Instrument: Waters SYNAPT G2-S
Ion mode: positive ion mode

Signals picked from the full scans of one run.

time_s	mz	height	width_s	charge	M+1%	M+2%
9	1096.300	1.4e3	13	-	-	-
10	1023.288	1.3e3	2	-	-	-
10	1097.297	1.4e3	13	-	-	-
10	950.263	1.1e3	18	-	-	-
11	799.235	1.3e3	7	-	-	-
12	1024.280	9.8e2	13	-	-	-
12	983.254	1.0e3	13	-	-	-
18	1023.286	1.9e3	5	-	-	-
21	1056.277	1.2e3	3	-	-	-
21	1022.282	1.5e3	14	-	-	-
21	876.246	1.0e3	18	-	-	-
22	1097.305	1.1e3	4	-	-	-
22	908.226	1.0e3	5	-	-	-
22	1021.281	1.7e3	16	-	-	-
22	800.230	1.0e3	11	-	-	-
36	980.255	1.9e3	32	-	-	-
38	1128.290	9.7e2	19	-	-	-
38	1097.297	1.0e3	6	-	-	-
41	909.238	1.2e3	4	-	-	-
41	907.251	1.1e3	3	-	-	-
42	1056.271	1.5e3	54	-	-	-
42	834.220	2.1e3	35	-	-	-
49	908.238	1.9e3	14	-	-	-
52	1021.288	1.2e3	4	-	-	-
52	799.229	9.5e2	29	-	-	-
52	1096.296	9.9e2	5	-	-	-
53	687.189	1.3e3	3	-	-	-
53	873.252	1.1e3	5	-	-	-
56	1054.272	1.6e3	17	-	-	-
62	981.267	1.0e3	2	-	-	-
62	1022.278	1.2e3	4	-	-	-
66	908.237	1.9e3	55	-	-	-
69	948.268	1.3e3	6	-	-	-
70	980.254	1.9e3	20	-	-	-
70	1095.297	1.2e3	8	-	-	-
70	1131.288	9.7e2	9	-	-	-
78	874.247	1.5e3	10	-	-	-
80	1130.289	1.2e3	25	-	-	-
81	1128.289	1.0e3	28	-	-	-
81	537.153	9.8e2	14	-	-	-
